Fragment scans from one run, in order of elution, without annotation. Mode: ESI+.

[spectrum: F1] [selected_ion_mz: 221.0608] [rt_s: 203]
#Product m/z,Relative
55.0179,941
57.0324,172
61.0284,270
71.0128,682
73.0281,1000
75.0429,408
83.0868,115
87.0443,782
97.0061,146
97.9683,313
103.0391,410
105.0558,134
107.0846,148
113.9629,313
118.9408,113
129.9792,187
130.0092,261
131.0331,168
131.9738,397
133.0069,118
138.9640,187
141.9590,195
148.0173,116
149.0223,129
149.9818,125
154.9899,251
159.0274,155
159.9688,407
161.1315,184
163.0001,123
166.9583,293
174.9838,200
184.9691,739
184.9857,132
202.9787,120
205.0275,156

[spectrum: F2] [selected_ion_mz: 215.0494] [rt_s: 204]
#Product m/z,Relative
57.0704,47
69.0695,87
84.9595,320
85.0282,60
88.9811,62
90.9030,82
97.0072,90
102.9695,75
106.9919,516
113.0229,133
116.9759,745
120.9800,82
125.0022,767
125.9878,58
130.0092,83
131.9297,170
133.0066,50
133.1008,54
138.9922,321
139.0399,74
148.0178,212
149.9389,95
152.9978,55
158.0025,750
161.0957,47
162.0074,51
167.9513,77
167.9711,92
171.0341,73
173.0433,58
176.0134,1000
177.9570,50
179.1074,63
185.0062,53
190.9642,62
199.0288,58

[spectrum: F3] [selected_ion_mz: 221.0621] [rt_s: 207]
#Product m/z,Relative
45.0338,76
55.0177,789
57.0335,124
59.0125,68
61.0278,110
71.0127,227
73.0283,963
75.0438,351
81.0701,81
83.0501,80
87.0443,1000
88.0466,72
91.0401,85
91.0547,101
97.9685,194
103.0385,175
105.0543,92
107.0861,95
113.9635,178
125.0022,78
131.9741,265
138.9657,92
141.9584,110
147.9666,86
148.0185,221
151.0175,86
159.0274,115
159.9696,189
160.0360,68
166.9576,177
182.9848,142
184.9688,365
191.0118,139
202.9791,128
207.9856,113
219.1593,74

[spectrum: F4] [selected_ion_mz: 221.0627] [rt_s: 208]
#Product m/z,Relative
45.0338,109
55.0176,509
57.0690,72
61.0285,123
69.0360,66
71.0127,150
73.0285,1000
74.0322,75
75.0441,161
81.0710,74
87.0441,795
91.0396,83
93.0697,81
97.0085,105
97.9690,216
102.0136,69
103.0394,271
105.0539,125
113.9623,101
131.9739,79
138.0693,76
141.9569,99
142.9919,75
148.0206,105
154.9906,80
157.9736,94
159.0291,121
159.9692,229
166.9591,112
174.9858,117
177.0347,94
177.9821,80
182.9843,74
184.9689,485
202.9781,89
207.9840,83

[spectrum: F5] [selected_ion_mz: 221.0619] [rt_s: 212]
#Product m/z,Relative
45.0337,61
55.0178,862
57.0332,127
61.0280,143
71.0128,165
73.0279,1000
75.0449,130
81.0700,77
87.0443,988
91.0395,99
97.9691,216
103.0389,72
105.0693,72
108.9599,65
118.9432,84
125.0027,106
129.9782,109
130.0086,72
130.9646,77
131.9727,151
133.0086,123
136.9536,69
141.9587,233
147.1173,63
149.9848,70
159.9700,106
160.0044,59
166.9565,113
174.9860,86
177.0322,89
177.9810,70
179.0110,63
181.0143,63
184.9692,390
191.0125,101
202.9816,64

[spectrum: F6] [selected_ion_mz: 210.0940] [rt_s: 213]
#Product m/z,Relative
56.0487,48
57.0335,1000
58.0362,47
68.9977,22
75.0432,31
84.9603,145
85.0278,74
89.0605,35
101.0234,76
107.0494,22
114.0248,27
115.0387,60
117.0541,280
119.0333,89
122.9681,33
135.0681,27
138.9636,55
138.9922,48
143.0335,158
148.9517,26
156.9740,56
162.0063,58
166.9584,63
174.9850,147
184.9691,174
185.9711,41
207.9851,53

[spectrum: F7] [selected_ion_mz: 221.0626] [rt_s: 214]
#Product m/z,Relative
45.0334,203
55.0175,639
55.0545,61
61.0280,109
69.0697,85
71.0115,110
73.0281,1000
75.0440,104
78.9971,49
81.0715,58
85.0285,55
87.0437,691
88.0494,92
97.9692,143
103.0383,160
105.0542,88
105.0698,65
109.1009,63
113.9634,75
119.0846,50
130.0077,107
131.9298,46
131.9743,96
141.9601,106
148.0172,116
148.9774,68
149.9852,89
154.9910,66
159.0285,198
159.9685,164
163.1151,54
166.9571,87
184.9688,295
191.0114,48
209.0246,57
217.9974,49

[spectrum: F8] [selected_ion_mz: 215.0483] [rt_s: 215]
#Product m/z,Relative
69.0701,47
84.9602,321
90.8982,57
106.9920,644
113.0225,208
114.0271,98
116.9761,765
125.0024,935
125.9609,47
125.9869,89
130.0081,87
131.9300,160
138.9903,196
139.0189,65
140.9573,64
141.0187,54
143.0122,105
143.9967,58
147.0899,51
148.0188,207
151.0179,47
152.9965,153
156.0407,47
158.0025,819
161.0950,61
162.0061,105
164.0779,47
167.0111,59
167.9508,88
168.9721,55
171.0438,60
173.0430,118
175.9673,57
176.0138,1000
184.9693,66
194.9614,65

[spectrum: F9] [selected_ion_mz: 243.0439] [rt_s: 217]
#Product m/z,Relative
59.0499,43
74.0298,42
80.9489,43
85.1044,46
86.0962,70
91.0556,74
95.0854,74
107.0859,89
113.9644,44
115.0153,46
118.9422,84
122.9687,43
123.1186,45
131.9744,41
138.9913,47
143.0296,41
147.1182,96
148.0193,73
156.9752,83
159.9476,49
166.9591,194
174.9852,81
176.0142,56
184.9695,1000
185.9725,71
192.9759,48
195.9661,41
197.0251,49
202.9621,41
202.9802,129
204.9468,59
205.0693,43
207.9849,296
210.9890,48
225.0027,41
225.9948,54

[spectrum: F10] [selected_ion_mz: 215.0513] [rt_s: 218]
#Product m/z,Relative
68.9962,104
77.0383,71
78.9977,71
79.0070,53
84.9595,271
85.0264,81
88.9805,77
95.0857,71
97.0077,181
105.0443,54
106.9919,638
113.0237,224
116.9755,662
119.0854,57
120.0233,131
125.0023,934
131.9296,141
133.0073,58
133.1005,71
138.9915,211
139.0193,116
143.0315,57
143.0381,56
143.9963,71
148.0176,284
149.9403,156
152.9968,113
158.0031,568
161.0255,69
162.0090,131
167.9520,90
173.0453,140
176.0125,1000
177.0162,56
199.0306,58
212.9646,82

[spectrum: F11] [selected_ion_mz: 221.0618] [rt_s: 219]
#Product m/z,Relative
45.0327,52
55.0178,617
61.0281,52
71.0120,127
73.0282,1000
75.0433,91
85.0296,48
87.0439,625
88.9810,42
89.0224,86
91.0546,50
97.0073,50
97.9686,235
103.0390,93
105.0547,123
113.9632,44
119.0858,39
125.0034,49
126.9680,47
130.0086,84
131.9736,104
132.0033,44
141.9586,159
148.0182,133
149.0247,48
154.9917,40
155.9762,45
159.0275,65
159.1176,39
159.9702,91
166.9585,96
177.9811,45
182.9850,41
184.9685,269
207.9868,83
219.1590,42

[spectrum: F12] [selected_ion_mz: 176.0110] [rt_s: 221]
#Product m/z,Relative
63.0019,36
72.9864,46
78.9969,226
88.9812,53
97.0075,555
97.9686,29
106.9918,949
113.9638,21
116.9761,836
120.0229,86
125.0022,1000
130.0079,101
131.9743,27
134.9859,44
139.0181,43
143.0126,54
148.0182,366
152.9972,58
158.0023,55
171.0346,29
176.0131,112

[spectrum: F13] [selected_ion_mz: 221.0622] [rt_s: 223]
#Product m/z,Relative
55.0175,682
56.0207,79
59.0117,51
61.0286,53
71.0136,124
73.0281,960
74.0316,86
75.0432,104
81.0701,59
85.0301,50
87.0444,1000
88.0491,62
95.0859,90
97.0072,50
97.0639,54
97.9686,123
103.0390,108
105.0549,73
105.0702,83
106.9897,45
108.9572,50
113.9647,80
123.0238,48
130.0090,63
131.9739,67
141.9577,68
147.1154,47
148.0177,54
157.9729,57
159.0273,89
159.9685,127
166.9585,102
177.9795,49
184.9695,223
219.1583,89
219.1750,50

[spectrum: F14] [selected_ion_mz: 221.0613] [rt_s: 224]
#Product m/z,Relative
45.0338,34
55.0176,494
57.0697,53
61.0296,56
71.0120,129
73.0281,1000
75.0447,126
87.0011,45
87.0438,533
88.0477,35
88.9809,67
97.0074,62
97.9696,89
103.0396,49
105.0541,62
107.0856,48
113.0223,41
123.0223,34
130.0071,39
131.9749,84
135.1178,47
136.9546,44
141.9580,162
148.0192,65
149.9842,46
154.9918,31
159.0285,77
159.9695,92
165.0864,32
166.9598,55
177.9796,53
182.9842,39
184.9689,227
187.0242,32
202.9792,42
207.9842,33

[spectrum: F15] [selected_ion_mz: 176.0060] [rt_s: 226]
#Product m/z,Relative
63.0022,27
72.9863,90
78.9970,278
88.9808,69
97.0078,585
106.9918,1000
116.9759,791
120.0234,81
125.0026,951
130.0079,94
131.9741,30
134.9863,71
139.0180,25
143.0129,47
148.0184,428
152.9981,59
158.0030,58
171.0348,34

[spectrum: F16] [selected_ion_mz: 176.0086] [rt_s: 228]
#Product m/z,Relative
55.9340,24
63.0022,64
72.9863,67
78.9971,243
88.9811,76
97.0077,596
97.9683,36
106.9917,1000
116.9759,847
120.0235,80
125.0023,920
130.0080,110
134.9869,46
139.0183,24
143.0124,42
148.0183,431
152.9969,70
158.0029,64
171.0348,21

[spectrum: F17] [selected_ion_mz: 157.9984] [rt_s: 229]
#Product m/z,Relative
56.9432,89
56.9646,1000
57.0697,113
58.0648,534
59.0684,121
67.0532,74
72.9354,74
74.9749,178
83.0473,98
84.9601,299
88.9828,72
90.9488,82
95.0849,165
97.0086,364
97.9694,84
102.9693,87
106.9915,153
108.9575,280
111.0092,68
113.0271,69
113.9631,249
116.9754,186
120.9815,68
125.0031,328
126.9674,134
131.9741,234
133.9739,121
134.0121,156
138.9911,162
141.0809,70
142.0765,101
142.9661,68
148.0184,111
149.9789,98
152.9918,74
154.9905,128

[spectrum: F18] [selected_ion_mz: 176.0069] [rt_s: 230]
#Product m/z,Relative
63.0017,60
72.9862,69
78.9968,224
86.0178,27
88.9816,55
97.0075,612
97.9690,46
106.9919,1000
116.9761,764
120.0233,65
125.0022,925
130.0077,95
131.9741,26
134.9865,32
139.0168,21
143.0130,60
148.0182,389
152.9968,55
158.0024,63
171.0345,29

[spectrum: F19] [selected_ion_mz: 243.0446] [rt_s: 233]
#Product m/z,Relative
81.0698,66
85.0288,77
97.1004,102
109.1006,58
128.9501,87
133.1000,66
134.0218,69
138.9627,94
141.9580,55
147.1178,60
148.0212,63
149.9627,58
151.0023,57
155.0335,62
156.9736,78
156.9799,76
159.9436,75
165.9892,57
166.9583,229
167.0344,59
167.9598,69
167.9719,55
169.9801,62
170.9905,77
174.9847,154
177.9548,60
183.9843,55
184.9693,1000
184.9997,58
185.9752,60
195.9687,87
198.0001,67
198.9995,60
202.9788,172
207.9851,264
243.0461,98

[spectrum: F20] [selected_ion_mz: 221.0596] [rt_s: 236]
#Product m/z,Relative
45.0332,52
55.0178,526
59.0483,32
61.0277,30
69.0337,27
69.0701,61
71.0128,27
73.0279,1000
74.0328,52
75.0439,157
81.0709,34
87.0444,607
89.0237,28
91.0396,71
97.0074,39
97.9692,112
103.0380,39
105.0550,114
109.1013,30
130.0080,28
131.0346,27
131.9741,91
139.0756,26
141.9585,96
145.1004,70
147.1165,26
148.0192,36
149.0257,34
149.0990,26
149.9845,32
159.0299,55
159.9695,85
166.9595,64
167.0487,25
184.9693,287
202.9814,33

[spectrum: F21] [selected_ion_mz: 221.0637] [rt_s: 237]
#Product m/z,Relative
45.0323,82
55.0176,830
56.0218,70
69.0692,42
73.0282,1000
75.0327,37
75.0438,171
87.0447,945
88.0479,94
90.9473,36
97.9679,84
103.0386,75
105.0540,63
106.0581,47
108.9571,36
113.9640,59
119.0850,65
125.0016,36
130.0070,71
131.9734,59
133.0075,65
141.9580,50
147.1156,38
148.0168,39
149.0215,37
149.9847,39
154.9902,39
156.9754,49
157.0627,65
159.9701,49
166.9582,81
174.9852,47
182.9831,44
184.9686,216
207.9846,68
219.1591,41

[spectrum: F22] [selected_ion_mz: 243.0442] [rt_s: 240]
#Product m/z,Relative
56.0262,46
85.0289,113
95.0859,105
113.9768,60
116.9772,53
119.0854,57
126.9666,47
130.0079,90
133.0231,60
136.9528,72
138.9630,107
141.0134,60
144.9997,67
152.9461,47
154.9642,96
156.9740,88
166.9592,386
171.0211,50
174.9833,62
177.9764,46
182.9879,65
183.0275,88
184.9690,1000
188.9990,72
195.0282,67
195.9663,57
198.0020,83
199.9972,88
200.9926,57
202.9799,221
207.9833,215
210.9809,62
213.9645,45
219.1397,47
240.9718,52
243.0482,45

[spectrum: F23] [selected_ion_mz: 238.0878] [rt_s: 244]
#Product m/z,Relative
55.0182,806
69.0321,121
71.0501,101
73.0283,866
74.0308,83
81.0695,131
87.0435,1000
88.0479,106
91.0393,109
93.0699,187
95.0481,75
95.0833,121
97.0641,81
105.0555,112
105.0742,71
109.0991,77
121.1013,97
127.0386,90
131.9734,78
135.1156,96
159.1176,85
161.1318,112
162.0103,97
163.1131,72
164.0757,87
166.9586,85
168.9736,197
174.9865,75
175.1486,95
176.9527,123
192.9769,76
194.9894,80
201.1627,97
211.0354,83
212.9653,97
236.1698,71

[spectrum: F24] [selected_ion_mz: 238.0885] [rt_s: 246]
#Product m/z,Relative
55.0175,659
71.0488,139
73.0282,1000
74.0310,86
75.0433,65
77.0490,55
79.0537,81
81.0702,192
87.0442,620
89.0596,132
93.0717,155
95.0858,125
105.0538,152
107.0840,127
108.0428,62
109.1011,76
121.0620,55
130.9924,60
137.0959,68
138.9633,73
145.1088,55
151.0171,57
159.0299,68
159.1196,67
160.0304,75
161.0434,103
163.1471,60
179.1083,124
184.9688,139
194.9534,91
198.1217,78
203.9391,64
207.0304,65
212.9654,133
235.9914,70
236.1477,93

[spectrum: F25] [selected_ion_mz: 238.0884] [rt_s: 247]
#Product m/z,Relative
45.0332,213
53.0383,61
55.0179,547
58.0645,71
69.0697,78
71.0128,135
71.0489,122
73.0283,1000
79.0526,59
87.0438,704
89.0601,63
93.0690,80
99.0438,59
105.0549,193
105.0688,86
109.1013,66
117.0691,74
119.0903,53
121.1022,87
123.1170,110
125.9836,71
130.0849,61
147.1169,61
149.9530,59
151.1120,59
161.1283,86
177.0183,84
179.1071,53
181.1660,55
183.9116,59
184.9696,68
194.9521,110
212.9689,89
213.9770,61
226.9817,61
236.1472,87

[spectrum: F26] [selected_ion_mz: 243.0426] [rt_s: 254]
#Product m/z,Relative
83.0868,60
85.0290,73
86.0302,56
97.0084,67
105.0693,70
113.9631,57
128.9492,77
130.0067,108
138.0615,54
143.0302,61
149.9616,107
152.9819,52
154.9640,55
154.9915,70
161.0406,77
161.1320,86
161.9757,77
166.9478,60
166.9600,325
169.0102,100
171.9698,61
174.9845,211
182.9879,123
184.9681,1000
185.9700,77
186.9734,67
188.9993,139
191.0461,51
194.0054,67
198.0000,51
198.0264,52
198.9836,87
199.9985,74
202.9792,200
207.9847,289
225.9956,75

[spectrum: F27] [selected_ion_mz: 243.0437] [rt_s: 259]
#Product m/z,Relative
60.0562,46
99.0449,76
100.0148,56
116.9881,60
119.0860,75
121.1067,54
129.9263,54
131.9738,62
136.9560,56
138.9631,58
145.0137,55
148.0169,54
148.9765,57
154.9448,49
154.9642,56
156.9754,76
159.9440,102
166.9584,315
167.9798,59
169.0145,60
173.9529,58
174.9845,171
177.9561,52
177.9790,59
178.9699,68
179.9900,46
182.9871,67
184.9694,1000
185.9724,70
189.0021,106
200.9702,97
201.0376,110
204.9659,59
205.0683,70
207.9863,182
225.9963,86

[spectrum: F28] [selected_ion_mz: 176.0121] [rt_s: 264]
#Product m/z,Relative
63.0019,59
72.9858,48
78.9969,246
88.9810,42
97.0078,651
106.9918,1000
116.9760,801
120.0238,107
125.0024,959
130.0080,106
134.9863,64
139.0176,30
143.0130,48
143.0399,22
148.0182,413
152.9967,77
158.0025,56
171.0343,24
176.0135,82

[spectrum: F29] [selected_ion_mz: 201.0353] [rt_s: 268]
#Product m/z,Relative
55.9347,36
67.0536,34
69.0335,34
78.9984,58
81.0700,43
85.0288,87
97.0079,287
97.9685,135
105.0698,42
106.9919,877
113.0227,65
113.9644,37
116.9762,693
117.9343,83
125.0025,1000
126.0059,34
127.0068,44
128.9497,147
131.9743,55
134.9867,45
141.9582,54
143.0139,47
146.9616,91
148.0187,354
149.9857,33
152.9988,35
153.9573,56
158.0028,362
166.9583,44
169.0133,410
169.9763,44
174.9841,73
176.0139,379
184.9699,109
186.0154,42
199.0293,43

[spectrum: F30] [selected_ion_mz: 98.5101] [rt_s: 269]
#Product m/z,Relative
47.0129,59
56.9643,60
56.9702,34
59.0492,83
68.9970,39
70.0496,38
78.9971,222
79.0544,37
88.9921,35
97.0081,1000

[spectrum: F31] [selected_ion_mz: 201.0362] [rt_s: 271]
#Product m/z,Relative
55.9339,85
56.9647,45
78.9958,40
81.0704,40
85.0285,49
97.0074,249
97.9678,90
102.0318,35
106.9920,779
112.0056,34
113.0237,40
113.9639,49
116.9762,849
125.0024,1000
128.9506,96
131.9743,53
133.1026,33
134.9865,38
141.9571,49
143.0144,35
146.9610,134
147.1178,58
148.0181,324
152.9973,68
153.9560,66
154.9920,47
156.9744,40
158.0030,293
166.9585,40
169.0130,480
169.9760,42
170.0161,47
176.0137,319
176.9715,46
184.9697,96
201.0393,205

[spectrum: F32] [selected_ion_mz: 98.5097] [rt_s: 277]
#Product m/z,Relative
69.0334,53
82.0687,38
83.0860,61
88.9911,47
97.0076,1000

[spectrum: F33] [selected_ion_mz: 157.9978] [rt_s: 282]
#Product m/z,Relative
45.0337,62
47.0494,73
56.9644,1000
58.0658,475
59.0497,56
59.0684,56
72.0811,135
72.9373,63
72.9856,97
82.0174,58
83.0487,124
84.9592,112
85.0647,72
97.0086,222
97.0660,96
97.9699,159
98.9836,98
106.9926,240
108.9580,63
110.9580,83
111.0031,61
113.0345,79
116.9757,132
116.9876,58
120.0235,62
123.1156,163
125.0014,224
131.9741,153
138.9913,110
139.0514,65
142.0725,60
143.0118,97
148.0157,106
149.9978,83
154.9644,69
156.0837,106

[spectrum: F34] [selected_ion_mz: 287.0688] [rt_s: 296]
#Product m/z,Relative
67.0544,146
69.0698,146
81.0691,74
87.0449,86
95.0131,109
95.0856,147
115.0311,94
126.0307,88
139.0388,100
149.1329,91
152.0460,103
159.0668,91
165.0187,99
169.0447,108
179.0196,88
179.0341,95
181.0145,78
181.0804,105
183.0274,190
183.9934,83
187.0193,103
188.9717,76
191.1797,99
195.0272,118
202.9883,90
206.9168,81
210.9910,86
225.0028,88
225.0374,124
227.0540,90
229.0323,78
229.1084,79
241.0961,94
245.0651,81
255.0461,1000
287.0723,146

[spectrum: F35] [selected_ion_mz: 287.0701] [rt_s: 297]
#Product m/z,Relative
69.0692,117
84.0447,49
107.0858,57
121.0998,52
125.9594,65
129.0672,50
135.1122,52
139.0401,52
139.0734,49
151.0385,63
151.9953,49
155.0299,80
159.1183,80
167.0376,56
168.9841,68
169.0501,103
179.0348,68
180.0795,108
191.1792,57
197.0058,55
197.1312,104
198.9827,50
221.0146,58
224.0708,113
224.9284,56
225.0382,78
226.9246,55
227.0520,144
238.9882,68
240.0290,55
241.0964,129
246.9632,79
255.0469,1000
256.0511,111
284.2944,52
287.0726,104

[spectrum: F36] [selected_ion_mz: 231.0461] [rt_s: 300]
#Product m/z,Relative
47.0478,55
68.9969,316
75.0440,288
84.9591,34
85.0286,211
89.0227,41
91.0557,30
95.0124,42
97.9692,51
99.0437,128
108.9578,36
113.0229,294
113.9636,30
115.0386,1000
116.0423,31
125.0600,39
127.0396,55
131.0325,32
131.9735,45
141.0188,52
141.9572,56
143.0334,226
144.0367,37
146.9615,41
147.0035,38
147.9616,30
155.0326,46
159.9677,41
161.0436,52
167.0152,34
171.0281,363
172.0316,53
177.9782,32
181.9500,93
182.9802,57
209.0050,34

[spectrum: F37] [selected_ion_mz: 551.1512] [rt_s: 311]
#Product m/z,Relative
255.0472,425
256.0516,30
273.0359,61
287.0733,1000
288.0775,106

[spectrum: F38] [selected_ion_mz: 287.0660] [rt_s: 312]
#Product m/z,Relative
85.0272,87
93.0691,70
95.0857,119
105.0686,83
109.1005,93
112.0498,73
114.0280,78
119.0852,165
133.1003,110
135.1157,132
147.0612,72
155.0335,87
157.0435,70
159.1168,85
165.0549,81
166.0156,70
168.0361,81
185.0404,73
196.0743,105
201.0492,70
207.0284,68
209.0505,66
216.1001,65
225.0326,68
226.0446,102
227.0522,237
229.0739,67
234.0619,66
235.0276,115
239.0555,64
244.9642,70
255.0466,1000
256.0496,83
257.0512,74
265.1226,64
271.2387,73

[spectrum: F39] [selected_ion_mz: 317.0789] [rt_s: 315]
#Product m/z,Relative
58.0648,60
81.0681,62
95.0853,80
107.0857,93
109.1011,177
111.0452,82
141.0169,110
147.1143,58
155.0366,75
155.9809,67
159.0225,86
167.0308,158
169.0100,247
179.0337,97
190.0337,65
193.0477,62
198.9065,62
199.1457,72
206.0250,62
206.0773,62
211.0228,1000
212.0251,102
224.9263,91
229.0311,74
231.0926,61
232.0368,81
234.9117,117
247.0264,96
253.0515,73
263.0049,61
277.1761,83
279.1132,66
285.0599,125
286.0637,79
315.1760,66
317.0809,215

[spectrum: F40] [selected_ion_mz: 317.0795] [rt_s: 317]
#Product m/z,Relative
69.0695,54
93.0694,56
105.0692,50
127.0394,55
139.0373,128
141.0152,127
144.0789,76
153.0204,64
153.0583,50
159.0659,60
165.0200,54
167.0327,165
169.0120,143
181.0127,64
183.0305,77
187.0002,65
192.9957,54
194.9456,58
206.0446,50
210.0197,53
211.0218,1000
212.0207,65
222.9482,67
224.9285,91
225.0396,66
229.0305,117
234.0059,53
234.9519,65
249.9187,61
252.0481,113
252.9212,139
267.0494,55
275.1645,57
279.1209,58
285.0565,289
285.2112,56

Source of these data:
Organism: Taonia atomaria
Instrument: LCMS q-TOF
Material: thallus surface
Extract: methanol surface dip (5 s)
Project: Taonia atomaria intrathallE project LCMS pos
